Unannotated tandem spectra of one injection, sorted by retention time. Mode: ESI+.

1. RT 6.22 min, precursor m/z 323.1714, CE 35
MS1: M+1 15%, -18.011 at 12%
59.060 / 100,
178.290 / 13,
81.417 / 3,
64.221 / 3,
281.600 / 3,
165.665 / 3,
75.906 / 3,
87.357 / 3,
202.781 / 3,
96.275 / 2

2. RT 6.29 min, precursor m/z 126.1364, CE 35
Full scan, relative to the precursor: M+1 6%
62.088 / 100,
81.044 / 58,
69.033 / 58,
41.039 / 55,
85.028 / 54,
42.034 / 37,
95.951 / 33,
106.906 / 33

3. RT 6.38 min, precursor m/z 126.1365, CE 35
62.088 / 100,
41.038 / 86,
69.033 / 51,
81.044 / 47,
61.092 / 43,
42.034 / 40,
69.045 / 40,
84.044 / 38,
70.065 / 33,
80.049 / 33

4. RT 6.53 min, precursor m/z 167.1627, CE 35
121.084 / 100,
104.057 / 38,
94.073 / 7,
79.054 / 6,
92.057 / 4,
108.052 / 2,
42.034 / 2

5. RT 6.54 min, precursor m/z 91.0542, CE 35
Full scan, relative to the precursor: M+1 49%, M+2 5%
91.054 / 100,
65.038 / 60,
41.038 / 10,
62.094 / 5,
63.023 / 5

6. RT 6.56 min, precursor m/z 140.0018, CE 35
57.935 / 100,
99.066 / 77,
97.076 / 67,
98.984 / 61,
42.034 / 52,
83.060 / 48,
66.013 / 40,
95.060 / 39,
107.117 / 34,
84.938 / 34

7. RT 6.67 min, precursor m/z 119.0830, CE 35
59.068 / 100,
58.065 / 67,
60.076 / 57,
59.073 / 39,
57.054 / 2,
86.995 / 2

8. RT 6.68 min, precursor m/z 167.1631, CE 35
121.084 / 100,
104.057 / 31,
42.034 / 11,
94.073 / 6,
121.157 / 6,
79.054 / 5,
167.162 / 5,
92.057 / 2,
108.052 / 2

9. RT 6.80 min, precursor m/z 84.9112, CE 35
84.911 / 100,
43.018 / 6,
42.034 / 3,
43.037 / 1,
56.049 / 1

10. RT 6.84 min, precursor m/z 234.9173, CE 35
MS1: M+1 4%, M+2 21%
86.096 / 100,
136.940 / 67,
58.065 / 4

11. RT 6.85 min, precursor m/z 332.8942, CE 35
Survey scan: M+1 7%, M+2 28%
136.940 / 100

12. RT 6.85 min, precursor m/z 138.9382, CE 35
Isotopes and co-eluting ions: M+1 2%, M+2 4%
40.961 / 100

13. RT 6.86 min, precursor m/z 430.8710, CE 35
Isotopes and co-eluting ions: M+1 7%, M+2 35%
136.940 / 100,
234.917 / 35

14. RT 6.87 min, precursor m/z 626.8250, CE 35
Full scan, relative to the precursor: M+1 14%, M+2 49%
136.940 / 100,
234.917 / 68,
332.894 / 38

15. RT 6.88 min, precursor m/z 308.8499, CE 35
112.895 / 100,
136.940 / 6

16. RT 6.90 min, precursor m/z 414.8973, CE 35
136.940 / 100,
218.943 / 23,
234.917 / 12

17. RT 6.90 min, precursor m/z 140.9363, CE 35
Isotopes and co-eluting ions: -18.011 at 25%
40.961 / 100

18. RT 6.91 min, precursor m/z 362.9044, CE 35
166.951 / 100,
136.940 / 28,
178.285 / 5,
178.292 / 5,
164.935 / 3,
98.607 / 3,
80.124 / 3,
68.262 / 3,
303.540 / 3,
68.632 / 3

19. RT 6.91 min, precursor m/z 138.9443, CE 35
40.961 / 100

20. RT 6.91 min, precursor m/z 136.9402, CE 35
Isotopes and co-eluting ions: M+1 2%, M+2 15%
81.237 / 100,
77.556 / 86,
50.726 / 85,
54.131 / 79,
63.232 / 75

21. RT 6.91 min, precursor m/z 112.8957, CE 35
112.895 / 100,
96.055 / 37,
42.034 / 19,
44.049 / 19,
69.044 / 19,
70.065 / 18,
74.893 / 14,
49.046 / 13,
66.954 / 12

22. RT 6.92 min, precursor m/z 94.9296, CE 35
94.929 / 100,
54.034 / 45,
68.049 / 31,
79.041 / 25,
67.054 / 19,
85.084 / 15,
50.940 / 14,
90.919 / 12

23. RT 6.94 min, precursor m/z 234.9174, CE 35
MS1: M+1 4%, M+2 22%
86.096 / 100,
136.940 / 13,
58.065 / 4

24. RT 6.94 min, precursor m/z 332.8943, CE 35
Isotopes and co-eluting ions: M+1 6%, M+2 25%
136.940 / 100,
178.292 / 3

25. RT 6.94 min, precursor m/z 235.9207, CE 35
86.096 / 100,
87.099 / 7,
58.065 / 4

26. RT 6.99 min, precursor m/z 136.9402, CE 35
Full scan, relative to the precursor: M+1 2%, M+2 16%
94.065 / 100,
92.057 / 46,
92.049 / 39,
65.038 / 38,
129.044 / 28,
46.030 / 27,
57.973 / 27,
71.056 / 26,
94.885 / 26

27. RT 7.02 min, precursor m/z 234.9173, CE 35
86.096 / 100,
58.065 / 4

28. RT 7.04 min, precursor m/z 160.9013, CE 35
88.075 / 100,
58.065 / 74,
160.901 / 54,
70.065 / 50,
130.881 / 48,
51.903 / 47,
103.889 / 46,
46.931 / 44

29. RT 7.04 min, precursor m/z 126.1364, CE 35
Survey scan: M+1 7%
62.088 / 100,
69.033 / 90,
81.044 / 89,
41.038 / 50,
84.911 / 46,
69.045 / 41,
83.060 / 39,
61.092 / 38,
85.028 / 35,
60.074 / 34

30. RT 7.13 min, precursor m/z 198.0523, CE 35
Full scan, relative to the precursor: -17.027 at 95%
198.052 / 100,
91.054 / 48,
57.935 / 21,
97.876 / 17,
87.017 / 17

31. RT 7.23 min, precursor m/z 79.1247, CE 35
61.092 / 100,
79.124 / 96,
61.082 / 61,
62.088 / 30,
62.098 / 24,
44.046 / 20,
59.068 / 16,
60.074 / 14,
50.725 / 12,
43.040 / 7

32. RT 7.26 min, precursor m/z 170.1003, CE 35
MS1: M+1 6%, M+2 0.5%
170.100 / 100,
70.065 / 1,
111.091 / 1,
49.079 / 1,
62.981 / 1,
68.979 / 1,
165.188 / 1,
42.926 / 1,
43.018 / 1,
49.066 / 1

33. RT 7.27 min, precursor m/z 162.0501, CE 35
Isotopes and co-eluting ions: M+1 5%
162.050 / 100,
69.033 / 2,
50.037 / 2,
91.896 / 2

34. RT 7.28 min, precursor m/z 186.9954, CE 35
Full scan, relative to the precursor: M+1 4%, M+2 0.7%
104.992 / 100

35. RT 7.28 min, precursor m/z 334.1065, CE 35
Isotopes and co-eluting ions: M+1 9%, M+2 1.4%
170.100 / 100

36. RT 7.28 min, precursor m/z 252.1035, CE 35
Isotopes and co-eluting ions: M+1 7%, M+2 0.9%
170.100 / 100

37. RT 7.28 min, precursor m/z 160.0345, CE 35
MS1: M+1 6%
160.034 / 100,
72.080 / 4,
73.084 / 4,
58.951 / 2,
71.987 / 1

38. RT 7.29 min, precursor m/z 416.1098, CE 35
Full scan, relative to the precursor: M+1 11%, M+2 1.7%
170.100 / 100,
334.106 / 4,
252.103 / 3

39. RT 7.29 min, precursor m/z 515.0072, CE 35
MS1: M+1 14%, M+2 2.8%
104.992 / 100,
268.998 / 89,
186.995 / 78

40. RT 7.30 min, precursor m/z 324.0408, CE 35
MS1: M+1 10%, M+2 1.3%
160.034 / 100

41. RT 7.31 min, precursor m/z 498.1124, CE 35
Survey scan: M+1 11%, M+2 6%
170.100 / 100,
334.106 / 14,
252.103 / 5

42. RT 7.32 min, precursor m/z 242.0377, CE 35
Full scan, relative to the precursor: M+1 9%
160.034 / 100

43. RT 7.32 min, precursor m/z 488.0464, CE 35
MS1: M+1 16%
160.034 / 100,
324.040 / 12,
242.037 / 3

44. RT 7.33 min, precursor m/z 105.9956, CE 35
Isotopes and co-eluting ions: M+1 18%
103.326 / 100,
99.177 / 99,
51.393 / 94,
44.158 / 92,
59.569 / 82

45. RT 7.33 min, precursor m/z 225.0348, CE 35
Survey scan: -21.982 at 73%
104.992 / 100,
116.992 / 11,
62.981 / 8

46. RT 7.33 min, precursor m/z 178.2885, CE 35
178.285 / 100,
77.089 / 13,
117.630 / 13,
52.674 / 12,
50.877 / 12,
63.410 / 11,
66.968 / 11,
70.492 / 11,
117.895 / 10,
51.664 / 10

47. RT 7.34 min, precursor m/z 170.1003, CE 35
170.100 / 100,
45.631 / 16,
51.559 / 16,
94.390 / 14,
102.190 / 14,
61.211 / 14,
59.679 / 14,
60.445 / 14,
73.091 / 14,
101.179 / 13

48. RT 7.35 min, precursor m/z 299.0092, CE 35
135.002 / 100,
104.992 / 3

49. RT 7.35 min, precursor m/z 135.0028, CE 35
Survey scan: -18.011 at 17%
62.981 / 100,
135.002 / 53,
79.083 / 49,
75.876 / 41

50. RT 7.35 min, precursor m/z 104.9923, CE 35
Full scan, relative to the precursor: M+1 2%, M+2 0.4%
64.015 / 100,
50.725 / 44,
99.686 / 38,
52.164 / 35,
101.154 / 34,
40.740 / 34,
42.153 / 32,
52.158 / 31,
80.126 / 31,
44.608 / 31

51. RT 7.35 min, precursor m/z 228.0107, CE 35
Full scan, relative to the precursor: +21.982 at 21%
104.992 / 100

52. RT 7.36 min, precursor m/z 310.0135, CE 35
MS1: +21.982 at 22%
104.992 / 100,
186.995 / 16

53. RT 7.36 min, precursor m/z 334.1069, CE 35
169.986 / 100,
170.100 / 26

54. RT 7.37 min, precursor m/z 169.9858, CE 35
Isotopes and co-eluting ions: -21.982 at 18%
169.985 / 100,
50.725 / 32,
53.389 / 20,
41.151 / 19,
60.500 / 18,
85.266 / 18,
91.611 / 17,
85.109 / 17,
68.734 / 17,
140.226 / 16

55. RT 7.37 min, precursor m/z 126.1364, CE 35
44.049 / 100,
62.088 / 26,
108.011 / 15,
61.092 / 9,
42.042 / 4,
42.034 / 4,
69.033 / 3,
49.058 / 3,
65.087 / 3,
60.074 / 3

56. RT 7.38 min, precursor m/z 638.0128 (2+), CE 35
268.998 / 100,
186.995 / 64,
433.004 / 35,
104.992 / 29,
515.007 / 26,
351.001 / 8,
270.002 / 5,
597.010 / 4,
516.010 / 3,
434.007 / 3

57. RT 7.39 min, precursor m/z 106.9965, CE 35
50.997 / 100,
46.052 / 89,
55.020 / 77,
40.916 / 73

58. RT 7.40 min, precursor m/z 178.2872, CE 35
91.054 / 100,
59.002 / 78,
115.053 / 77,
68.073 / 74

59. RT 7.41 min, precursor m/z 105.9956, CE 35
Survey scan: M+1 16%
50.725 / 100,
55.557 / 72,
45.821 / 70,
63.024 / 70,
49.225 / 68,
42.809 / 65,
85.104 / 65

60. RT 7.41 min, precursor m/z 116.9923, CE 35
70.065 / 100,
71.068 / 36,
71.071 / 6,
47.055 / 3

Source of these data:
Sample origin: Homo sapiens
MS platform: Thermo Orbitrap Fusion Lumos Tribrid
Material: bone marrow serum
Clinical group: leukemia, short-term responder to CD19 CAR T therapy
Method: HILIC positive
Time: day 28 after CAR T infusion
Treatment: CD19 CAR T cell therapy
This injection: outcome: Short term responders
Project: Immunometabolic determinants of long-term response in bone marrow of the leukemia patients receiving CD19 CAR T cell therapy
